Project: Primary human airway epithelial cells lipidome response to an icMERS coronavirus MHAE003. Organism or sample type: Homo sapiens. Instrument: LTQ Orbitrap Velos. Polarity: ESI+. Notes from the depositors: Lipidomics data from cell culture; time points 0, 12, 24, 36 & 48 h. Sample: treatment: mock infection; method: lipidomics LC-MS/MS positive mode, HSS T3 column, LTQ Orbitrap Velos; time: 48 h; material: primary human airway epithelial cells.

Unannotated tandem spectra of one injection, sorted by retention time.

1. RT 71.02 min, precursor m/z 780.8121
191.1367[9];390.2830[21];391.4328[12];697.9553[11];713.9318[9]
716.0211[12];720.6597[9];722.8578[27];723.9456[30];724.7972[10]
727.9486[21];745.8668[30];762.8267[100];763.8809[34]

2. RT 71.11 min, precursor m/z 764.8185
481.5127[3];493.6718[3];608.8221[13];688.8677[3];689.8695[3]
701.8827[3];708.9453[3];709.7305[3];711.9784[13];728.8867[7]
729.8893[60];746.3556[12];747.0790[47];747.8826[100]

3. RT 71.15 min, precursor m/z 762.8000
100.1117[2];184.0727[100];185.0764[22];186.0771[10];744.8090[4]

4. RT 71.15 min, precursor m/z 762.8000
184.0784[20];185.0975[5];506.4135[4];577.6169[8];702.8567[7]
704.8853[6];706.7996[6];709.9288[5];726.9200[5];727.9552[42]
728.8904[6];744.0298[16];744.9491[81];745.7930[100]

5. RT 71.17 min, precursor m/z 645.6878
309.3576[9];337.3983[11];379.4605[12];435.5216[14];463.5375[11]
477.6715[12];505.7445[9];519.6976[14];533.6625[10];547.7032[11]
561.6656[14];575.8541[10];589.7492[14];627.7492[100]

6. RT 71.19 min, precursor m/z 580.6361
268.3289[8];296.3682[16];562.7928[100];563.8090[38]

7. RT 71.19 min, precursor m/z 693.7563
124.1108[41];157.8535[17];171.1121[100];184.0713[24];203.1390[55]
300.3251[77];301.2675[17];301.3311[45];338.1240[17];356.3890[41]
357.3911[62];386.1673[23];567.4373[21];605.5174[18]

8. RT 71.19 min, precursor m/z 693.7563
171.1900[7];314.2799[6];356.4209[39];540.4257[5];581.6069[7]
608.9052[15];623.7431[5];633.8747[5];637.6725[7];646.9351[20]
647.7979[20];674.9870[25];675.8072[72];676.8923[100]

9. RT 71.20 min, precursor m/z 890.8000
576.7390[7];577.6989[8];589.7068[26];590.7115[89];591.6942[100]
592.7607[9];593.7522[6];603.6631[19];604.6799[46];605.6912[51]
618.6508[7];619.6693[7];873.1780[12];873.9432[51]

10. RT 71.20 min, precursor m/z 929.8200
602.6849[6];603.6171[8];604.6552[14];605.6584[13];606.6370[9]
628.6575[14];629.6501[29];630.6318[25];631.6607[10];632.6360[7]
894.9354[10];911.1810[5];912.1230[22];912.9684[100]

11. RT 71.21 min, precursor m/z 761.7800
184.0729[100];185.0766[13]

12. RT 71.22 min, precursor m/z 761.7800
184.0216[100];185.0041[15];505.8242[4];606.8376[5];630.8076[6]
648.8366[21];687.9458[5];703.9528[8];705.8364[10];725.9320[10]
730.0236[10];742.9364[18];743.8757[71];744.9467[20]

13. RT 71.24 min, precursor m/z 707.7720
171.1171[29];184.0726[100];185.0753[12];227.1787[16];300.3241[14]
369.3264[29];383.3430[25];425.3898[24];439.4023[24];450.5080[11]
618.6863[18];622.6888[10];688.7734[16];689.7263[19]

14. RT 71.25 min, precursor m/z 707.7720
184.1011[16];369.3678[43];383.3805[47];425.4259[38];439.4523[34]
577.6833[13];620.7914[14];622.8879[15];623.8160[15];651.7245[15]
672.9070[27];688.8547[50];689.8740[100];690.8052[67]

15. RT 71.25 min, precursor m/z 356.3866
338.3902[100]

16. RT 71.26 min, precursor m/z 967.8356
634.8373[4];699.9200[4];893.9395[7];908.1112[16];909.0339[6]
910.0631[14];911.9402[8];922.9877[4];926.1495[4];932.0151[7]
936.1866[9];949.1294[37];950.0742[100];951.0613[27]

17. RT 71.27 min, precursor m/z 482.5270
160.1467[6];282.2819[54];286.3244[8];296.3351[2];300.3036[100]
310.2968[4];328.3563[11];357.4256[11];358.3076[4];370.4358[4]
412.4560[4];424.5087[2];450.5405[6];465.5076[2]

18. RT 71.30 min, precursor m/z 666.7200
149.1322[7];282.3144[14];311.2939[99];311.3570[7];328.3545[9]
338.3777[18];339.3817[20];352.3933[19];353.3966[27];356.3880[72]
357.3903[100];358.3930[45];648.6329[10];648.7253[8]

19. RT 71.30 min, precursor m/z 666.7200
311.2915[37];338.4148[13];339.3857[12];356.4089[81];357.4235[100]
358.3940[25];606.5673[10];607.6606[9];610.0496[11];610.8045[22]
631.8298[13];648.1053[43];648.7616[84];649.7070[28]

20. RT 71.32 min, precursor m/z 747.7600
183.9914[9];324.3466[4];477.6736[4];606.6660[36];687.6539[5]
688.7500[3];689.9749[9];691.9580[4];705.8556[4];711.8668[13]
712.9215[4];728.9663[15];729.9111[100];730.8115[13]

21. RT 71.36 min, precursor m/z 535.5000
237.2891[28];281.3087[62];296.3176[100];297.3157[26];307.3759[80]
516.6293[30]

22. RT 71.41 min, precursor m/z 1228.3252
608.7847[58];620.7241[100];624.5291[28];625.5472[44];639.6932[16]
641.8894[11];651.6248[16];652.6656[30];653.8672[12];666.9473[12]
667.8904[25];890.1091[12];1168.4780[24];1210.3827[53]

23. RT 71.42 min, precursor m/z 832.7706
323.3896[11];510.7577[7];535.6940[17];561.6494[35];566.7137[21]
574.7750[9];575.6107[10];576.7097[18];587.6261[11];776.8630[11]
798.0273[8];814.3787[15];815.0548[100];815.9208[51]

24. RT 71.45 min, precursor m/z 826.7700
523.6648[3];524.6232[8];525.6214[8];551.6831[23];552.6753[90]
553.6199[100];554.2427[5];580.7394[6];581.6921[9]

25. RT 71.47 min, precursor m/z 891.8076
97.1007[62];109.1012[71];118.8987[59];296.3286[100];300.3253[66]
369.0435[53];434.0807[57];478.6798[57];536.4949[75];553.5101[77]
608.6552[61];676.2914[59];720.7208[78];775.3887[56]

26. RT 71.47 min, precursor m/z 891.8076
340.3890[15];536.8188[16];554.6978[18];577.6771[40];578.6647[18]
592.7692[17];593.7465[63];594.7871[15];619.6731[47];836.8466[16]
858.0577[22];874.1993[31];875.0055[100];875.8793[37]

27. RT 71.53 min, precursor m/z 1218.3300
591.6593[2];608.6678[50];609.6720[100];610.6755[48]

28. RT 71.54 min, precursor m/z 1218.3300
608.8550[54];609.8492[100];610.8188[54];611.5418[2]

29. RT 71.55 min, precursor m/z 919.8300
603.7050[4];604.7603[5];619.6675[3];620.6813[9];639.7212[3]
662.7549[4];663.7992[4];695.6855[3];709.7117[3];807.8035[12]
863.8678[100];901.0806[4];902.0685[9];903.0367[6]

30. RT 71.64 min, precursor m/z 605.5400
135.0916[10];149.1260[10];247.2330[29];248.2401[19];265.2484[100]
266.2537[77];267.2379[20];321.3063[23];322.2978[24];339.3020[13]
340.3724[17];341.3865[9];530.6495[26];531.6552[11]

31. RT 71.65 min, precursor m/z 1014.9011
493.5299[4];603.8657[5];730.4187[4];936.1477[4];955.1382[13]
956.5610[6];957.3221[8];971.0559[7];979.1423[5];980.3143[7]
983.2518[6];985.3004[6];996.9989[100];998.1416[14]

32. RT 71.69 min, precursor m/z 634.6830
322.3971[8];561.7493[19];562.7474[21];602.8777[7];616.7747[100]
617.6772[12]

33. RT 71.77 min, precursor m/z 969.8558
649.8105[6];650.8308[17];667.6979[9];668.6603[10];909.1235[4]
910.1068[8];913.1530[5];914.0121[8];933.0488[5];934.1455[16]
938.2284[5];951.0409[38];952.1418[100];953.0507[23]

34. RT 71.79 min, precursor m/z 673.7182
151.1347[8];393.4788[9];463.4837[10];477.5497[12];491.6807[9]
505.6183[12];519.7113[11];533.6578[9];547.6155[11];561.8533[10]
589.7115[12];603.8264[8];617.7079[9];655.7797[100]

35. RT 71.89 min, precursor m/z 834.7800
535.5721[33];549.5667[22];550.6119[10];551.6171[11];561.6829[22]
563.5940[30];566.8198[23];577.5946[30];578.5886[14];589.6597[30]
594.6855[13];793.0486[9];816.8639[100];817.9188[65]

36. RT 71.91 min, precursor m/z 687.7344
435.5272[14];449.6898[10];463.5268[13];505.7172[14];533.7169[13]
547.6661[12];561.6749[15];575.7369[10];589.8206[13];603.7786[16]
617.8541[10];631.9010[17];668.8810[9];669.8434[100]

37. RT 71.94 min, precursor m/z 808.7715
471.5418[4];509.8633[6];523.6196[4];535.7025[15];537.7509[6]
549.7346[7];563.6727[21];696.9640[5];749.7236[13];753.7557[16]
773.0488[13];773.8948[14];790.9619[100];791.9047[21]

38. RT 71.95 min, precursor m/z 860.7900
561.5811[38];575.6900[18];576.6461[21];577.6481[22];578.6401[26]
589.5785[44];601.5849[9];602.6045[25];603.7095[33];604.7140[36]
826.0745[13];841.9230[23];843.0549[95];843.9586[100]

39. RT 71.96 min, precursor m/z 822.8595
521.5878[4];522.6021[2];523.6080[74];549.6009[100];550.5713[5]
551.6187[53];577.6178[62];578.6293[2];766.0430[2];804.9574[7]
805.8787[16]

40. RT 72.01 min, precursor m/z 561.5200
123.0823[8];135.0544[8];137.1344[9];151.1201[7];163.1281[5]
165.1242[7];289.3405[19];295.3508[8];307.3800[39];337.3680[5]
351.4129[5];421.5049[5];542.9294[9];543.6264[100]

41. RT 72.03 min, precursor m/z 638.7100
620.0414[100];620.9698[14]

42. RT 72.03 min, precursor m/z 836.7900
109.1007[31];156.8744[15];188.8518[13];329.9917[14];333.0330[15]
424.8209[17];437.6924[17];454.3904[15];537.4896[25];563.5033[36]
670.2512[16];673.9850[14];748.8107[14];836.7900[100]

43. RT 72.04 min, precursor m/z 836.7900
536.7277[11];537.6499[78];549.5635[25];551.6404[50];563.5795[100]
564.8005[14];565.7396[36];577.7523[50];591.6320[27];780.6235[22]
818.0537[9];818.9829[54];819.9365[37];822.1448[10]

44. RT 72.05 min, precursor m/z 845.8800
562.7821[11];563.6650[14];577.6783[8];589.6462[13];590.6931[10]
591.7051[10];608.7747[25];609.8001[100];660.7548[15];789.8357[16]
809.8846[10];810.8740[11];827.9935[80];828.9962[39]

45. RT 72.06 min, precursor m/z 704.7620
184.0462[19];284.3198[51];326.3875[7];364.3390[4];365.3691[10]
366.4443[5];563.6846[6];646.8477[5];668.8735[9];669.8615[13]
685.9673[17];686.8183[89];687.8245[100];689.9000[6]

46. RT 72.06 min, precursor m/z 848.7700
523.5729[2];547.7482[3];549.6400[100];550.7386[2];551.4276[14]
575.5695[51];576.3817[3];577.6793[71];578.2961[3];579.6199[4]
603.6359[25];831.0396[6];831.8413[22]

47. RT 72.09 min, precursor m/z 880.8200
551.5639[7];552.6038[19];553.7333[19];577.7325[23];578.7345[74]
579.6355[100];580.6500[68];581.7134[65];605.7097[20];606.6934[74]
607.6769[92];635.8602[4];863.1801[11];864.0547[19]

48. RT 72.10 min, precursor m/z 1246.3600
296.3303[13];297.3333[6];324.3611[10];325.3648[8];352.3926[20]
353.3961[14];591.6641[6];608.6682[52];609.6721[99];610.6755[46]
619.6923[7];636.6995[46];637.7033[100];638.7065[51]

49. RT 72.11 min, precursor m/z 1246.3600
608.8354[46];609.7853[89];610.7758[42];636.8226[46];637.7856[100]
638.7328[51]

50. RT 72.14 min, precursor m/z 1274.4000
619.6923[2];636.7001[47];637.7037[100];638.7067[48]

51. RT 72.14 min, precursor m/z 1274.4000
636.7802[53];637.7625[100];638.7585[50];639.5763[3]

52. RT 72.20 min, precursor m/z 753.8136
118.1224[8];324.3616[11];352.3928[10];608.6688[4];618.6900[8]
622.6854[3];636.7006[100]

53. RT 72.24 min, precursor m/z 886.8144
563.5156[15];587.6726[16];589.7096[12];601.5825[16];602.6694[23]
603.6213[24];604.5538[12];628.7081[17];629.7027[30];829.9633[53]
830.9340[58];868.1992[17];869.0557[55];869.9376[100]

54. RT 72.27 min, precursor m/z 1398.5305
506.5680[2];636.7029[11];637.7045[10];648.6979[2];762.8408[84]
763.8433[100]

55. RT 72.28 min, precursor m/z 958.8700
603.7365[14];604.7196[22];605.6764[17];630.6871[23];631.6794[31]
632.6694[27];633.6997[21];657.7227[25];658.7227[71];659.7711[69]
660.7709[12];924.0250[13];941.0568[35];942.0338[100]

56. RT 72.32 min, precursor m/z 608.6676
296.3756[21];352.4553[23];590.7875[100];591.7892[42]

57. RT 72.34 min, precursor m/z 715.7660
393.4445[7];491.7003[7];505.5752[7];519.6623[11];547.7181[9]
561.6798[9];589.6914[7];603.7808[7];617.7979[7];631.6406[14]
659.8064[7];696.8916[11];697.8226[100];698.6742[14]

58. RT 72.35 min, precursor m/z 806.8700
538.6924[5];550.7451[8];563.8812[4];564.6122[3];608.7177[4]
747.6074[4];750.9843[6];754.0098[11];771.2039[5];772.0046[40]
774.8588[6];779.0258[4];788.9496[53];790.0743[100]

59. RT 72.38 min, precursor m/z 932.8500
604.6609[27];605.6838[39];606.6534[53];607.6506[51];629.7083[20]
630.6971[71];631.6682[91];632.6838[87];633.6885[93];659.7601[19]
661.6755[14];897.9886[14];915.0055[20];915.9972[100]

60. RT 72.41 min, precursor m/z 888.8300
564.7249[13];565.7488[13];589.6798[46];603.6095[61];604.6877[100]
605.6710[87];606.6093[22];632.7119[12];830.9310[16];831.9995[26]
832.9750[16];870.0703[11];871.0863[76];872.0487[81]
